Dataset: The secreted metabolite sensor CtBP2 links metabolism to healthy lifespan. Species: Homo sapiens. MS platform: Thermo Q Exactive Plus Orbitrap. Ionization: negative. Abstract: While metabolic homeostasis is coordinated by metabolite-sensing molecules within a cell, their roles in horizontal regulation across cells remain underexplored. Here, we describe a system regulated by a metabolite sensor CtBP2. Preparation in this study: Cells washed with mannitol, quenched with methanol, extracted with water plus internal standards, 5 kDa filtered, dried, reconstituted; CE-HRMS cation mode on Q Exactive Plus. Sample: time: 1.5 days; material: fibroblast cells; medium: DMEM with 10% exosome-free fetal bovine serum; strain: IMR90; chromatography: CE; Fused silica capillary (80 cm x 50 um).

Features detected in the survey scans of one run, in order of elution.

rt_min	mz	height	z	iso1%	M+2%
13.00	108.996	3.9e4	-	-	-
13.03	76.970	1.8e4	-	-	-
13.05	112.040	1.4e4	-	-	-
13.05	96.960	9.0e3	-	-	-
13.06	181.072	4.4e4	-	-	-
13.07	190.018	2.5e4	1	9	-
13.09	112.040	2.8e4	1	9	-
13.10	190.018	3.2e4	1	7	6
13.11	94.981	4.8e4	-	-	-
13.11	108.996	3.8e4	-	-	-
13.11	287.995	3.7e4	1	6	4
13.11	385.971	1.3e4	1	9	-
13.14	272.000	3.7e4	1	8	-
13.15	467.953	7.7e3	-	-	-
13.15	409.145	5.2e3	1	33	-
13.15	369.976	1.4e4	-	-	-
13.16	565.930	5.5e3	-	-	-
13.16	194.022	5.5e3	-	-	-
13.18	176.936	4.1e4	-	-	-
13.20	94.981	4.8e4	-	-	-
13.20	75.562	2.0e4	-	-	-
13.21	166.066	5.4e3	-	-	-
13.22	176.936	4.2e4	-	-	-
13.22	96.968	8.1e3	-	-	-
13.22	338.988	5.7e3	-	-	-
13.23	76.970	1.6e4	-	-	-
13.24	303.083	5.2e3	-	-	-
13.25	241.012	6.3e3	-	-	-
13.26	94.981	4.5e4	-	-	-
13.26	108.996	3.8e4	-	-	-
13.28	76.970	1.9e4	-	-	-
13.28	96.960	8.5e3	-	-	-
13.31	181.072	4.0e4	-	-	-
13.31	236.902	1.4e4	-	-	-
13.32	98.974	8.9e3	-	-	-
13.36	73.029	1.3e4	-	-	-
13.37	94.981	4.8e4	-	-	-
13.37	174.947	4.3e4	-	-	-
13.38	75.562	1.9e4	-	-	-
13.40	555.994	7.0e3	-	-	-
13.41	744.952	5.2e3	-	-	-
13.42	175.036	5.9e3	-	-	-
13.43	108.996	3.7e4	-	-	-
13.44	505.979	4.1e4	1	11	4
13.44	432.970	1.1e4	1	11	-
13.45	252.486	2.8e4	-	-	-
13.45	215.981	8.8e3	-	-	-
13.45	80.963	6.2e3	-	-	-
13.45	353.004	5.1e3	-	-	-
13.45	166.066	4.9e3	1	18	-
13.48	176.936	4.3e4	-	-	-
13.48	98.974	7.6e3	-	-	-
13.49	75.562	2.3e4	-	-	-
13.49	76.970	1.7e4	-	-	-
13.50	108.996	3.5e4	-	-	-
13.51	259.022	7.6e3	-	-	-
13.54	161.045	3.5e4	1	7	-
13.54	182.075	5.4e3	-	-	-
13.56	98.974	8.6e3	-	-	-
13.57	404.915	6.1e3	-	-	-
13.58	110.985	2.4e4	-	-	-
13.58	406.955	4.7e3	-	-	-
13.59	181.072	1.1e5	-	-	-
13.59	279.048	3.5e4	1	7	-
13.59	377.025	1.7e4	1	14	-
13.59	308.978	8.1e3	-	-	-
13.60	94.981	4.5e4	-	-	-
13.60	176.936	4.4e4	-	-	-
13.60	108.996	4.0e4	-	-	-
13.60	241.093	3.2e4	1	10	-
13.60	76.970	1.9e4	-	-	-
13.60	208.962	1.2e4	-	-	-
13.60	306.939	9.2e3	-	-	-
13.60	211.001	6.3e3	-	-	-
13.60	75.562	1.9e4	-	-	-
13.65	290.967	1.1e4	1	8	-
13.65	275.017	7.4e3	-	-	-
13.66	78.958	5.0e3	-	-	-
13.66	96.960	9.2e3	-	-	-
13.67	98.974	7.7e3	-	-	-
13.73	181.072	5.0e4	-	-	-
13.75	94.981	5.0e4	-	-	-
13.77	108.996	4.0e4	-	-	-
13.82	96.968	7.1e3	-	-	-
13.83	75.562	2.0e4	-	-	-
13.84	98.974	9.5e3	-	-	-
13.86	158.925	1.3e4	-	-	-
13.87	174.947	4.9e4	-	-	-
13.87	181.072	4.5e4	-	-	-
13.87	108.996	3.6e4	-	-	-
13.89	176.936	4.7e4	-	-	-
13.92	555.993	6.0e3	-	-	-
14.00	96.960	8.3e3	-	-	-
14.02	181.072	5.0e4	-	-	-
14.02	432.856	1.1e4	-	-	-
14.03	75.562	1.9e4	-	-	-
14.03	96.960	8.5e3	-	-	-
14.04	334.879	1.8e4	1	7	-
14.06	108.996	4.0e4	-	-	-
14.06	176.936	3.6e4	-	-	-
14.07	75.562	1.9e4	-	-	-
14.09	279.048	1.6e5	1	6	-
14.09	241.093	1.3e5	1	10	-
14.09	377.025	5.6e4	1	7	-
14.09	146.046	7.7e3	-	-	-
14.09	475.002	6.1e3	-	-	-
14.09	163.061	5.9e3	-	-	-
14.10	94.981	4.7e4	-	-	-
14.10	207.012	4.9e3	1	21	-
14.12	94.981	4.4e4	-	-	-
14.12	76.970	1.9e4	-	-	-
14.13	582.998	4.6e3	-	-	-
14.14	289.067	2.4e4	1	12	-
14.14	271.057	1.0e4	1	17	-
14.14	485.021	4.7e3	-	-	-
14.15	387.044	1.2e4	1	19	-
14.15	144.030	5.4e3	-	-	-
14.17	76.970	1.9e4	-	-	-
14.18	94.981	4.6e4	-	-	-
14.20	176.936	3.3e4	-	-	-
14.20	75.562	2.4e4	-	-	-
14.20	280.983	8.8e3	-	-	-
14.21	181.072	8.3e4	-	-	-
14.23	108.996	3.7e4	-	-	-
14.23	76.970	1.8e4	-	-	-
14.24	96.960	9.4e3	-	-	-
14.24	377.911	8.3e3	-	-	-
14.24	288.940	6.3e3	-	-	-
14.25	328.923	3.8e4	-	-	-
14.25	322.970	6.2e3	2	27	-
14.26	214.978	4.9e3	-	-	-
14.26	331.975	4.7e3	-	-	-
14.28	108.996	3.6e4	-	-	-
14.30	94.981	4.6e4	-	-	-
14.30	108.996	4.0e4	-	-	-
14.37	80.963	7.4e3	-	-	-
14.37	610.799	4.6e4	-	-	-
14.37	388.944	1.7e4	-	-	-
14.37	510.858	8.0e3	-	-	-
14.38	196.951	8.9e3	-	-	-
14.38	486.921	5.6e3	-	-	-
14.38	791.321	4.7e3	-	-	-
14.39	390.900	1.5e5	-	-	-
14.39	586.854	4.6e4	-	-	-
14.39	314.905	9.1e3	-	-	-
14.39	904.730	6.7e3	-	-	-
14.39	392.904	5.7e3	-	-	-
14.39	193.968	4.8e3	-	-	-
14.40	488.877	8.0e4	1	1	6
14.40	174.947	5.2e4	-	-	-
14.40	806.753	7.4e3	-	-	-
14.41	292.923	2.9e5	-	-	-
14.41	158.925	2.0e4	-	-	-
14.41	294.927	7.4e3	-	-	-
14.42	176.936	7.6e4	-	-	-
14.42	684.830	1.3e4	-	-	-
14.46	248.957	1.3e4	-	-	-
14.46	498.921	1.3e4	-	-	-
14.47	578.887	1.3e4	-	-	-
14.48	288.940	3.6e4	-	-	-
14.48	76.970	1.5e4	-	-	-
14.48	337.928	8.8e3	-	-	-
14.50	338.988	2.1e4	1	9	-
14.50	168.991	1.3e4	-	-	-
14.50	418.955	9.2e3	1	10	-
14.50	259.022	4.8e3	-	-	-
14.51	96.960	7.8e3	-	-	-
14.51	208.974	6.3e3	-	-	-
14.51	96.972	6.1e3	-	-	-
14.51	78.960	5.5e3	-	-	-
14.52	108.996	3.5e4	-	-	-
14.52	436.965	5.3e3	-	-	-
14.54	75.562	1.9e4	-	-	-
14.55	96.960	8.3e3	-	-	-
14.57	181.072	3.1e4	-	-	-
14.58	94.981	4.7e4	-	-	-
14.58	147.030	4.4e4	-	-	-
14.60	108.996	3.7e4	-	-	-
14.62	342.983	6.1e3	-	-	-
14.62	144.992	5.0e3	-	-	-
14.62	147.030	7.6e4	1	6	-
14.62	94.981	4.8e4	-	-	-
14.62	76.970	1.8e4	-	-	-
14.62	155.002	1.4e4	-	-	-
14.62	96.960	8.7e3	-	-	-
14.63	245.007	1.2e4	1	13	-
14.65	75.562	2.1e4	-	-	-
14.65	98.974	8.6e3	-	-	-
14.65	129.019	6.3e3	-	-	-
14.66	96.968	1.5e4	-	-	-
14.70	76.970	1.6e4	-	-	-
14.72	108.996	3.5e4	-	-	-
14.72	555.994	6.4e3	-	-	-
14.76	76.970	1.6e4	-	-	-
14.79	94.981	4.8e4	-	-	-
14.79	194.988	6.5e3	-	-	-
14.81	76.970	1.7e4	-	-	-
14.83	181.072	2.8e4	-	-	-
14.83	423.161	5.5e3	1	25	-
14.84	174.947	4.2e4	-	-	-
14.84	75.562	2.1e4	-	-	-
14.85	108.996	3.8e4	-	-	-
14.87	158.484	3.1e4	-	-	-
14.88	76.970	2.0e4	-	-	-
14.88	141.017	1.5e4	-	-	-
14.89	237.010	1.5e4	1	17	9
14.89	155.002	1.3e4	-	-	-
14.90	513.928	9.0e3	1	14	-
14.91	317.974	9.1e4	1	12	8
14.91	158.484	4.5e4	2	13	-
14.91	415.951	4.5e4	1	13	11
14.92	168.991	1.3e4	-	-	-
14.92	98.974	8.8e3	-	-	-
14.94	174.947	4.3e4	-	-	-
14.94	108.996	3.8e4	-	-	-
14.94	176.936	4.0e4	-	-	-
14.96	94.981	4.4e4	-	-	-
14.99	181.072	7.2e4	1	7	-
14.99	176.936	3.8e4	-	-	-
14.99	75.562	2.5e4	-	-	-
14.99	241.093	2.4e4	1	13	-
14.99	495.182	8.0e3	1	31	-
14.99	509.197	5.7e3	1	27	-
14.99	230.986	5.5e3	-	-	-
15.00	80.963	5.4e3	-	-	-
15.00	76.970	1.7e4	-	-	-
15.01	168.991	1.1e5	1	4	-
15.01	338.988	5.9e4	1	8	3
15.01	266.967	5.0e4	1	4	-
15.01	436.965	1.6e4	1	7	-
15.03	364.944	5.5e4	-	-	-
15.04	560.898	5.6e3	-	-	-
15.05	462.921	1.3e4	-	-	-
15.05	481.166	7.4e3	-	-	-
15.07	76.970	1.7e4	-	-	-
15.07	73.029	1.3e4	-	-	-
15.12	75.562	1.9e4	-	-	-
15.17	94.981	4.8e4	-	-	-
15.17	96.960	9.8e3	-	-	-
15.18	108.996	3.6e4	-	-	-
15.19	174.947	4.3e4	-	-	-
15.20	176.936	4.7e4	-	-	-
15.20	76.970	2.0e4	-	-	-
15.24	108.996	3.7e4	-	-	-
15.26	409.145	4.4e3	-	-	-
15.31	108.996	3.9e4	-	-	-
15.32	176.936	4.3e4	-	-	-
15.32	98.974	1.0e4	-	-	-
15.32	80.963	6.0e3	-	-	-
15.34	155.002	1.3e4	-	-	-
15.37	94.981	4.9e4	-	-	-
15.37	207.012	4.6e3	-	-	-
15.44	94.981	4.4e4	-	-	-
15.44	98.974	8.8e3	-	-	-
15.46	108.996	3.8e4	-	-	-
15.50	154.947	4.7e3	-	-	-
15.51	75.562	2.1e4	-	-	-
15.52	94.981	5.2e4	-	-	-
15.52	174.947	4.5e4	-	-	-
15.53	108.996	3.6e4	-	-	-
15.53	76.970	1.9e4	-	-	-
15.53	80.963	5.5e3	-	-	-
15.55	166.975	1.7e4	-	-	-
15.57	144.992	5.0e3	-	-	-
15.58	94.981	5.0e4	-	-	-
15.58	558.882	7.6e3	-	-	-
15.58	555.994	6.1e3	-	-	-
15.59	158.925	1.3e4	-	-	-
15.60	264.952	1.8e5	1	3	2
15.60	166.975	3.0e4	-	-	-
15.60	460.905	1.9e4	-	-	-
15.60	136.964	5.8e3	-	-	-
15.61	362.928	7.1e4	1	5	-
15.63	184.985	2.0e4	-	-	-
15.66	108.996	3.9e4	-	-	-
15.67	78.960	5.0e3	-	-	-
15.69	344.918	4.6e3	-	-	-
15.70	176.936	4.6e4	-	-	-
15.71	108.996	3.6e4	-	-	-
15.72	76.970	1.9e4	-	-	-
15.79	78.960	5.1e3	-	-	-
15.82	94.981	5.0e4	-	-	-
15.83	174.947	4.3e4	-	-	-
15.83	108.996	3.7e4	-	-	-
15.83	76.970	1.8e4	-	-	-
15.88	176.936	4.0e4	-	-	-
15.88	683.009	6.0e3	1	18	-
15.89	108.996	3.7e4	-	-	-
15.90	555.994	4.9e3	-	-	-
15.91	75.562	2.0e4	-	-	-
15.91	80.963	5.6e3	-	-	-
15.92	158.925	1.2e4	-	-	-
15.92	98.974	8.0e3	-	-	-
15.94	108.996	4.0e4	-	-	-
15.94	380.939	4.7e3	-	-	-
15.95	184.985	6.2e3	-	-	-
15.96	80.963	5.5e3	-	-	-
16.01	76.970	1.7e4	-	-	-
16.02	108.996	3.6e4	-	-	-
16.02	98.974	8.1e3	-	-	-
16.06	76.970	1.8e4	-	-	-
16.06	159.965	4.9e3	-	-	-
16.07	108.996	3.6e4	-	-	-
16.09	75.561	1.6e4	-	-	-
16.14	75.562	1.9e4	-	-	-
16.15	96.960	8.6e3	-	-	-
16.16	176.936	4.1e4	-	-	-
16.20	98.974	9.6e3	-	-	-
16.22	94.981	5.5e4	-	-	-
16.22	174.947	4.5e4	-	-	-
16.22	108.996	3.9e4	1	2	-
16.22	96.971	5.3e3	-	-	-
16.23	176.936	4.6e4	-	-	-
16.23	76.970	1.9e4	-	-	-
16.26	96.960	7.4e3	-	-	-
16.26	80.963	6.5e3	-	-	-
16.28	184.985	3.3e4	1	5	-
16.28	380.939	2.0e4	-	-	-
16.28	282.962	2.0e4	1	7	-
16.28	96.960	6.8e3	-	-	-
16.28	478.916	6.5e3	-	-	-
16.28	370.978	5.5e3	-	-	-
16.29	105.019	5.4e3	-	-	-
16.31	78.958	4.4e3	-	-	-
16.33	78.958	5.0e3	-	-	-
16.34	176.936	4.0e4	-	-	-
16.35	76.970	1.6e4	-	-	-
16.39	98.974	1.0e4	-	-	-
16.39	96.968	6.0e3	-	-	-
16.40	75.562	1.9e4	-	-	-
16.41	76.970	2.0e4	-	-	-
16.41	155.002	1.4e4	-	-	-
16.43	176.936	4.4e4	-	-	-
16.44	94.981	5.1e4	-	-	-
16.46	174.947	3.5e4	-	-	-
16.48	108.996	4.2e4	-	-	-
16.49	76.970	1.7e4	-	-	-
16.50	155.002	1.2e4	-	-	-
16.52	75.562	2.0e4	-	-	-
16.52	444.972	5.0e3	-	-	-
16.52	494.969	4.7e3	-	-	-
16.54	216.928	1.2e4	-	-	-
16.56	98.974	8.1e3	-	-	-
16.57	108.996	3.5e4	-	-	-
16.58	76.970	1.8e4	-	-	-
16.60	178.973	5.8e3	-	-	-
16.63	76.970	1.6e4	-	-	-
16.67	108.996	3.8e4	-	-	-
16.67	155.002	1.4e4	-	-	-
16.73	158.925	1.2e4	-	-	-
16.73	98.974	8.1e3	-	-	-
16.73	96.960	7.9e3	-	-	-
16.73	76.970	1.8e4	-	-	-
16.77	174.947	4.5e4	-	-	-
16.78	94.981	5.0e4	-	-	-
16.79	555.994	5.5e3	-	-	-
16.81	80.963	6.2e3	-	-	-
16.83	176.936	4.7e4	-	-	-
16.83	76.970	1.8e4	-	-	-
16.84	108.996	3.9e4	-	-	-
16.85	80.963	6.8e3	-	-	-
16.85	852.283	4.6e3	-	-	-
16.92	76.970	1.7e4	-	-	-
16.96	176.936	4.6e4	-	-	-
16.97	75.562	2.1e4	-	-	-
16.98	423.161	4.5e3	1	21	-
16.98	221.025	6.8e3	-	-	-
17.00	76.970	1.6e4	-	-	-
17.01	555.994	6.5e3	-	-	-
17.02	158.925	1.2e4	-	-	-
17.04	117.019	2.4e4	-	-	-
17.05	174.947	4.1e4	-	-	-
17.05	155.002	1.5e4	-	-	-
17.05	76.970	1.9e4	-	-	-
17.05	98.974	1.0e4	-	-	-
17.07	443.977	1.1e4	-	-	-
17.08	117.019	3.4e4	1	5	-
17.08	158.925	1.2e4	-	-	-
17.11	73.029	1.6e4	-	-	-
17.11	158.925	1.3e4	-	-	-
17.11	96.960	5.6e3	-	-	-
17.11	541.953	6.3e3	-	-	-
17.12	205.035	9.8e3	-	-	-
17.16	96.968	6.8e3	-	-	-
17.17	248.023	2.1e4	-	-	-
17.17	264.952	1.5e4	-	-	-
17.17	416.005	6.6e3	1	15	-
17.18	166.975	2.2e4	1	7	-
17.18	75.562	2.0e4	-	-	-
17.18	362.929	1.7e4	-	-	-
17.18	96.960	7.8e3	-	-	-
17.20	133.014	3.9e4	-	-	-
17.22	98.974	9.7e3	-	-	-
17.22	346.000	8.0e3	-	-	-
17.23	133.014	3.0e5	-	-	-
17.23	94.981	5.1e4	-	-	-
17.24	115.004	1.2e4	-	-	-
17.25	145.014	5.1e4	-	-	-
17.25	176.936	5.1e4	-	-	-
17.25	75.562	2.1e4	-	-	-
